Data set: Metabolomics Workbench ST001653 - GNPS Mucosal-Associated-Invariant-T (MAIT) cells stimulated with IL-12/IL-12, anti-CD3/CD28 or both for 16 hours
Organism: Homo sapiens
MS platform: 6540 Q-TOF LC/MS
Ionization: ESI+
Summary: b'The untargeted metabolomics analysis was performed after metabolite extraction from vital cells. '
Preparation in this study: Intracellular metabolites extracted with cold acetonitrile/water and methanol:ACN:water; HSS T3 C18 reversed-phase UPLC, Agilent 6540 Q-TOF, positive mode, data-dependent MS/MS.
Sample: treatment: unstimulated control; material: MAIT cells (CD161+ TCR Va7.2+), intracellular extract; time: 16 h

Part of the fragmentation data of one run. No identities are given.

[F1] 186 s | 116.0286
60.988 : 0.80
61.023 : 0.05
86.019 : 1.00
86.045 : 0.09

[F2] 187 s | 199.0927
62.059 : 1.00
102.091 : 0.71
102.120 : 0.06
102.134 : 0.03
102.887 : 0.03
120.953 : 0.26
121.949 : 0.20
139.074 : 0.39
161.941 : 0.06
168.956 : 0.21
182.150 : 0.16

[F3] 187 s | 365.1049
63.893 : 0.22
136.061 : 1.00
136.111 : 0.05
136.127 : 0.04
142.150 : 0.06
144.177 : 0.34
186.844 : 0.64
203.054 : 0.84
273.034 : 0.12
284.770 : 0.05
286.882 : 0.17
307.851 : 0.40
307.887 : 0.08
344.017 : 0.26
345.820 : 0.15
365.107 : 0.29

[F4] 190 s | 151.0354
65.037 : 0.44
65.060 : 0.04
65.076 : 0.03
65.924 : 0.37
65.959 : 0.02
68.017 : 0.30
68.981 : 1.00
69.022 : 0.04
69.983 : 0.31
79.051 : 0.51
105.073 : 0.11
110.009 : 0.75
123.061 : 0.17
135.031 : 0.19

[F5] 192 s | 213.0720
72.079 : 0.09
72.091 : 0.02
83.048 : 0.10
83.930 : 0.40
96.960 : 0.27
105.909 : 0.49
105.954 : 0.03
109.094 : 0.03
116.068 : 0.43
116.100 : 0.04
118.921 : 1.00
118.966 : 0.08
118.981 : 0.04
121.065 : 0.41
167.119 : 0.37
179.097 : 0.47
194.951 : 0.10
207.099 : 0.09

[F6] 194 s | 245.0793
84.041 : 0.57
86.094 : 0.89
118.917 : 0.93
118.951 : 0.06
118.978 : 0.04
130.054 : 0.60
133.107 : 0.05
136.070 : 0.04
144.914 : 0.30
148.043 : 0.26
157.985 : 1.00
158.044 : 0.06
165.159 : 0.20
171.048 : 0.29
172.861 : 0.40
172.889 : 0.05
172.937 : 0.11
181.013 : 0.70
181.043 : 0.14
221.236 : 0.27

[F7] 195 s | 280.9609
61.073 : 0.12
85.027 : 0.46
87.096 : 0.11
134.891 : 0.65
134.940 : 0.04
136.063 : 0.45
136.086 : 0.09
149.069 : 0.68
149.124 : 0.05
164.070 : 0.04
164.206 : 0.15
165.107 : 0.47
178.064 : 0.25
201.248 : 0.14
209.004 : 1.00
214.855 : 0.14
243.111 : 0.58
243.181 : 0.06
257.053 : 0.04
275.010 : 0.09

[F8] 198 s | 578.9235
102.090 : 0.04
136.062 : 1.00
136.111 : 0.03
390.735 : 0.28
447.889 : 0.12
482.889 : 0.07
492.654 : 0.15
502.824 : 0.22
512.799 : 0.08
542.718 : 0.03
543.040 : 0.05
543.277 : 0.04
543.905 : 0.16
544.776 : 0.02
560.932 : 0.26
561.129 : 0.05
561.277 : 0.06
561.350 : 0.03
562.169 : 0.10
562.341 : 0.04
574.534 : 0.07

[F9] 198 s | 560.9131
71.935 : 0.14
82.943 : 0.42
136.059 : 0.80
136.117 : 0.05
137.066 : 0.88
137.115 : 0.05
164.054 : 0.35
218.080 : 0.16
218.095 : 0.08
232.082 : 1.00
243.821 : 0.11
248.074 : 0.10
312.837 : 0.37
317.279 : 0.03
327.891 : 0.03
329.050 : 0.09
330.070 : 0.38
390.797 : 0.06
390.821 : 0.03
391.730 : 0.23
424.826 : 0.23
429.739 : 0.15
430.872 : 0.14
489.825 : 0.22
506.765 : 0.10
526.701 : 0.16
551.689 : 0.05
560.909 : 0.16

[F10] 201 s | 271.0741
84.958 : 0.26
134.059 : 0.43
149.070 : 0.12
150.051 : 0.18
152.071 : 1.00
152.122 : 0.02
153.086 : 0.04
156.938 : 0.03
161.066 : 0.11
206.083 : 0.11
216.897 : 0.42
219.070 : 0.08
220.078 : 0.07
271.072 : 0.14

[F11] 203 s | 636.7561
113.051 : 0.40
113.098 : 0.03
193.875 : 0.06
382.950 : 0.24
383.006 : 0.02
383.033 : 0.01
411.049 : 0.04
455.388 : 0.03
518.301 : 0.48
518.389 : 0.04
518.615 : 0.04
533.152 : 0.02
564.546 : 0.06
575.085 : 0.07
575.110 : 0.04
581.099 : 0.02
581.454 : 0.39
581.562 : 0.02
583.116 : 0.08
588.604 : 0.03
608.245 : 0.13
608.289 : 0.03
621.030 : 0.05
622.242 : 0.04
636.755 : 1.00

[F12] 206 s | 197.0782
112.952 : 1.00
112.998 : 0.06
138.921 : 0.11
151.826 : 0.23
178.906 : 0.53
178.954 : 0.23
186.123 : 0.22

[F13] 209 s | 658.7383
75.924 : 0.03
101.123 : 0.05
108.101 : 0.18
136.061 : 1.00
136.110 : 0.05
172.884 : 0.71
220.088 : 0.27
220.124 : 0.05
336.946 : 0.54
427.408 : 0.36
446.135 : 0.02
446.500 : 0.06
529.115 : 0.21
533.081 : 0.11
554.229 : 0.03
557.261 : 0.08
561.920 : 0.25
562.028 : 0.12
563.737 : 0.09
586.190 : 0.09
601.956 : 0.03
603.359 : 0.13
607.208 : 0.02
615.760 : 0.35
615.827 : 0.03
630.199 : 0.04
642.611 : 0.06

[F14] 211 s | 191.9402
84.958 : 0.12
86.989 : 0.41
87.028 : 0.02
88.967 : 0.32
88.993 : 0.05
96.961 : 0.38
97.000 : 0.02
101.075 : 0.34
113.966 : 0.03
122.968 : 1.00
123.019 : 0.05
123.100 : 0.31
132.892 : 0.08
132.983 : 0.04
134.892 : 0.38
134.925 : 0.03
136.062 : 0.15
138.102 : 0.34
138.131 : 0.05
138.160 : 0.02
151.082 : 0.60
151.129 : 0.03
152.902 : 0.77
152.955 : 0.04
160.887 : 0.06

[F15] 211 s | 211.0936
84.959 : 0.26
96.960 : 0.67
96.986 : 0.06
125.953 : 0.21
152.897 : 1.00
152.948 : 0.08
155.103 : 0.33
184.023 : 0.26
193.114 : 0.45
193.162 : 0.05

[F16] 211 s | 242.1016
61.009 : 0.26
87.042 : 0.06
118.919 : 0.18
144.101 : 1.00
144.153 : 0.05
156.862 : 0.03
157.998 : 0.20
159.984 : 0.33
173.196 : 0.06
173.862 : 0.34
194.970 : 0.18
199.897 : 0.47
199.956 : 0.02

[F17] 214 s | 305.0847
76.020 : 0.16
76.029 : 0.18
76.055 : 0.02
116.015 : 0.16
119.032 : 0.21
136.058 : 0.09
137.043 : 0.23
152.069 : 0.12
152.092 : 0.03
173.043 : 1.00
173.079 : 0.08
173.186 : 0.05
174.046 : 0.25
176.092 : 0.05
177.034 : 0.08
180.906 : 0.17
193.917 : 0.03
224.055 : 0.09
233.056 : 0.11
241.206 : 0.03
242.966 : 0.04

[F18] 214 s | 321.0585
72.080 : 0.70
98.030 : 0.12
136.065 : 1.00
173.081 : 0.22
179.048 : 0.22
204.828 : 0.15
210.890 : 0.23
212.052 : 0.05
220.083 : 0.21
220.118 : 0.03
225.815 : 0.83
225.881 : 0.03
233.066 : 0.49
237.879 : 0.67
237.958 : 0.02
247.887 : 0.05
264.018 : 0.56
264.066 : 0.06
270.814 : 0.36
273.092 : 0.10

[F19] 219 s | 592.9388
97.096 : 0.05
136.062 : 0.49
152.057 : 1.00
178.157 : 0.22
178.172 : 0.07
210.049 : 0.36
339.854 : 0.18
340.264 : 0.09
340.278 : 0.06
371.323 : 0.08
372.962 : 0.17
395.915 : 0.57
408.854 : 0.20
439.407 : 0.36
458.020 : 0.28
462.310 : 0.08
462.868 : 0.28
474.871 : 0.35
477.794 : 0.05
502.901 : 0.43
535.107 : 0.24
558.898 : 0.27
560.911 : 0.87
561.904 : 0.09
562.914 : 0.34
563.360 : 0.06
565.838 : 0.39
578.768 : 0.07

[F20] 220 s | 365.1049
84.045 : 0.50
84.071 : 0.05
108.145 : 0.09
136.059 : 1.00
136.123 : 0.04
156.079 : 0.31
178.014 : 0.08
203.088 : 0.08
203.247 : 0.12
204.052 : 0.42
213.969 : 0.41
225.085 : 0.32
225.128 : 0.04
257.097 : 0.07
287.810 : 0.17
329.209 : 0.03
365.104 : 0.49

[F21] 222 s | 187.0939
84.079 : 0.57
97.957 : 1.00
98.013 : 0.05
100.931 : 0.34
100.957 : 0.56
100.999 : 0.04
102.952 : 0.51
104.959 : 0.21
114.048 : 0.06
124.996 : 0.12
161.080 : 0.97
161.130 : 0.04
174.878 : 0.31

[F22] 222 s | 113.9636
72.936 : 1.00
72.973 : 0.05
74.930 : 0.16
75.002 : 0.07
86.017 : 0.18
86.038 : 0.03

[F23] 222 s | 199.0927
62.058 : 1.00
72.875 : 0.06
72.967 : 0.12
96.961 : 0.56
102.088 : 0.40
102.141 : 0.38
117.935 : 0.48
152.901 : 1.00
155.001 : 0.09
155.146 : 0.06
163.096 : 0.10
182.808 : 0.12
183.156 : 0.34

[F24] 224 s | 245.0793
68.979 : 0.79
69.022 : 0.04
70.064 : 0.30
87.981 : 0.08
88.980 : 0.35
106.084 : 0.26
110.010 : 0.51
110.055 : 0.04
136.060 : 1.00
136.107 : 0.07
136.127 : 0.04
136.927 : 0.51
136.977 : 0.03
138.870 : 0.07
144.025 : 0.41
144.086 : 0.02
157.871 : 0.33
157.895 : 0.25
158.875 : 0.40
158.898 : 0.08
158.916 : 0.03
163.879 : 0.57
163.931 : 0.03
170.865 : 0.43
182.105 : 0.32
188.091 : 0.68
215.091 : 0.27
228.956 : 0.28

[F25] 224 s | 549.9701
136.062 : 1.00
136.109 : 0.03
181.214 : 0.05
222.916 : 0.02
302.876 : 0.16
372.031 : 0.03
378.893 : 0.22
444.831 : 0.11
451.984 : 0.18
460.062 : 0.06
468.764 : 0.06
472.709 : 0.31
519.900 : 0.03
531.958 : 0.47
531.989 : 0.30
532.305 : 0.02
532.395 : 0.03
533.313 : 0.10
533.339 : 0.07
534.061 : 0.03
549.975 : 0.03

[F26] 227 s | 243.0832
97.969 : 0.82
115.039 : 1.00
115.082 : 0.06
115.094 : 0.05
175.110 : 0.08

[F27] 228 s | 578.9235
130.047 : 0.16
136.059 : 0.70
136.107 : 0.04
137.064 : 0.46
152.054 : 0.26
273.040 : 0.07
307.821 : 0.08
312.047 : 0.40
328.881 : 0.42
328.938 : 0.06
355.354 : 0.11
408.247 : 0.08
408.884 : 0.13
408.924 : 0.14
421.683 : 0.05
429.873 : 0.36
443.176 : 0.10
447.883 : 0.23
466.011 : 0.33
482.726 : 0.18
499.766 : 0.33
527.688 : 0.11
530.090 : 0.24
560.913 : 1.00
561.188 : 0.05
561.269 : 0.10
561.879 : 0.07
562.903 : 0.14

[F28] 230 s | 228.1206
60.055 : 0.62
60.091 : 0.05
74.060 : 0.75
74.092 : 0.05
84.958 : 0.51
85.027 : 0.65
85.053 : 0.08
85.082 : 0.02
90.903 : 0.38
90.933 : 0.03
102.031 : 0.50
102.077 : 0.03
113.058 : 0.03
140.923 : 1.00
146.921 : 0.29
154.893 : 0.23
156.887 : 0.20
165.021 : 0.47
189.942 : 0.12
198.929 : 0.29
198.969 : 0.06

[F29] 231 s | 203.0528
71.058 : 1.00
71.096 : 0.06
74.930 : 0.10
84.958 : 0.39
86.032 : 0.81
86.093 : 0.90
86.119 : 0.06
100.021 : 0.63
117.042 : 0.48
118.993 : 0.24
135.867 : 0.09
135.936 : 0.11
135.954 : 0.03
144.901 : 0.39

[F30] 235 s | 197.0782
84.957 : 0.13
84.973 : 0.03
85.049 : 0.03
96.961 : 1.00
97.000 : 0.10
117.933 : 0.17
138.946 : 0.33
140.951 : 0.34

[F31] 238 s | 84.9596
69.936 : 0.59
84.957 : 1.00

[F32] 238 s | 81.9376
81.937 : 1.00
81.971 : 0.05

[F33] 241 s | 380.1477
62.991 : 0.27
84.958 : 0.35
84.985 : 0.03
112.037 : 0.76
112.068 : 0.06
112.079 : 0.03
131.050 : 1.00
136.059 : 0.44
136.090 : 0.05
142.840 : 0.09
174.173 : 0.28
198.882 : 0.25
210.958 : 0.46
210.984 : 0.10
217.071 : 0.69
234.075 : 0.34
238.035 : 0.04
251.104 : 0.55
251.168 : 0.04
327.873 : 0.30

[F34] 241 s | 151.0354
66.019 : 0.46
66.052 : 0.02
67.020 : 0.33
68.982 : 1.00
69.015 : 0.03
71.104 : 0.02
86.990 : 0.10
104.961 : 0.19
104.984 : 0.03
110.005 : 0.07
111.008 : 0.13
122.966 : 0.19
122.996 : 0.02
132.901 : 0.16
134.046 : 0.12
135.027 : 0.05

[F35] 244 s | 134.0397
60.987 : 0.91
61.020 : 0.04
72.935 : 0.18
75.003 : 0.17
79.940 : 0.24
86.017 : 0.57
92.899 : 1.00
92.922 : 0.10
92.937 : 0.04
93.012 : 0.33
93.043 : 0.11
95.952 : 0.25
95.971 : 0.04
102.013 : 0.41
123.116 : 0.11

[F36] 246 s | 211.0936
84.959 : 0.64
101.938 : 0.54
102.006 : 1.00
119.153 : 0.19
120.949 : 0.24
122.969 : 0.14
128.964 : 0.77
129.005 : 0.06
129.029 : 0.07
136.932 : 0.07
138.963 : 0.13
151.005 : 0.63
151.046 : 0.03
152.978 : 0.91
153.021 : 0.06
153.033 : 0.03
180.100 : 0.63
194.003 : 0.50

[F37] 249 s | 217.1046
60.045 : 1.00
60.067 : 0.18
60.086 : 0.04
60.990 : 0.08
132.099 : 0.53
132.132 : 0.05
143.024 : 0.16
171.030 : 0.27
173.078 : 0.65
180.915 : 0.73
180.959 : 0.06
185.086 : 0.06
197.871 : 0.30
198.921 : 0.14
200.917 : 0.51
200.980 : 0.04

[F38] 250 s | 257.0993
95.961 : 0.13
98.950 : 1.00
99.007 : 0.03
136.058 : 0.12
138.919 : 0.13
173.867 : 0.63
176.883 : 0.65
176.936 : 0.03
193.192 : 0.05
198.930 : 0.23
199.097 : 0.13
199.233 : 0.05
199.766 : 0.06
199.899 : 0.14
205.809 : 0.37
217.746 : 0.03
220.880 : 0.38
220.925 : 0.03

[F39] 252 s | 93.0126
63.927 : 0.65
68.049 : 1.00
68.082 : 0.07
77.038 : 0.45

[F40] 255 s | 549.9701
136.062 : 1.00
148.059 : 0.41
148.090 : 0.03
148.916 : 0.05
176.057 : 0.26
192.163 : 0.03
232.078 : 0.29
324.229 : 0.12
366.837 : 0.26
366.891 : 0.02
378.891 : 0.17
385.767 : 0.36
385.823 : 0.04
396.905 : 0.20
398.069 : 0.09
405.961 : 0.20
416.940 : 0.02
420.139 : 0.09
425.799 : 0.31
450.292 : 0.51
454.313 : 0.06
454.915 : 0.07
531.958 : 0.07
532.281 : 0.08
532.961 : 0.10

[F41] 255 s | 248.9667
85.099 : 0.03
114.013 : 0.05
137.065 : 0.15
178.926 : 0.16
190.005 : 0.20
190.907 : 0.26
198.931 : 1.00
198.987 : 0.03
199.179 : 0.06
207.008 : 0.02
244.726 : 0.05

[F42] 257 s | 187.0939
60.939 : 0.59
60.965 : 0.03
70.030 : 0.39
70.061 : 0.05
74.023 : 0.83
84.079 : 0.50
84.959 : 1.00
84.990 : 0.06
85.083 : 0.31
85.962 : 0.37
93.012 : 0.24
95.123 : 0.20
97.947 : 0.44
100.928 : 0.45
100.957 : 0.03
101.966 : 0.23
122.966 : 0.91
127.974 : 0.66
128.026 : 0.03

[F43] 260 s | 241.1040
80.948 : 0.35
89.895 : 0.24
90.126 : 0.17
97.120 : 0.05
97.943 : 0.23
99.043 : 0.33
113.966 : 0.15
124.120 : 0.69
138.986 : 0.55
144.999 : 1.00

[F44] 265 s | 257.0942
97.092 : 0.05
112.073 : 0.50
132.100 : 1.00
186.220 : 0.07
188.859 : 0.70
194.907 : 0.48
205.975 : 0.87
206.020 : 0.10
211.902 : 0.92
241.272 : 0.20

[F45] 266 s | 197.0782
64.918 : 0.08
64.940 : 0.02
72.935 : 1.00
86.034 : 0.83
86.059 : 0.12
86.076 : 0.05
96.959 : 0.38
113.962 : 0.34
120.952 : 0.81
121.002 : 0.05
138.961 : 0.63
138.998 : 0.04
139.152 : 0.12
185.115 : 0.35

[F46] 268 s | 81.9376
76.487 : 1.00
76.520 : 0.05
76.538 : 0.04
79.941 : 0.68
79.969 : 0.06
81.937 : 0.43

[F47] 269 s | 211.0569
81.921 : 0.03
84.960 : 1.00
84.999 : 0.04
86.060 : 0.54
86.083 : 0.08
86.095 : 0.03
93.974 : 0.62
108.126 : 0.12
120.957 : 0.16
122.095 : 0.26
122.969 : 0.21
151.893 : 0.67
152.977 : 0.58
154.971 : 0.25
182.931 : 0.32
194.905 : 0.34
194.949 : 0.03
204.065 : 0.11

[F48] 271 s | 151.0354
66.020 : 0.33
66.046 : 0.03
68.934 : 0.14
68.950 : 0.04
68.981 : 1.00
69.011 : 0.04
69.982 : 0.25
70.940 : 0.15
70.957 : 0.02
70.980 : 0.14
75.000 : 0.10
104.955 : 0.09
110.009 : 0.15
112.049 : 0.18

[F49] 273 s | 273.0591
107.904 : 0.19
121.051 : 0.06
142.031 : 0.14
159.024 : 1.00
159.077 : 0.05
160.033 : 0.05
160.880 : 0.17
189.079 : 0.05
190.848 : 0.12
210.882 : 0.22
216.896 : 0.31
216.925 : 0.07
238.852 : 0.13
238.881 : 0.32
257.188 : 0.21

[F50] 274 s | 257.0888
84.052 : 0.05
118.921 : 0.28
118.947 : 0.05
132.100 : 0.57
137.023 : 0.40
155.970 : 0.26
168.973 : 0.37
169.018 : 0.04
198.930 : 1.00
198.988 : 0.09
199.002 : 0.04
200.897 : 0.20
200.914 : 0.22
201.870 : 0.09
221.168 : 0.13
240.934 : 0.41
241.001 : 0.02
241.121 : 0.15

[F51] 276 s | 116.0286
60.091 : 0.25
70.064 : 1.00
71.068 : 0.48
72.936 : 0.48
72.966 : 0.03
75.001 : 0.47
75.024 : 0.48
84.959 : 0.84
85.001 : 0.03
91.079 : 0.09
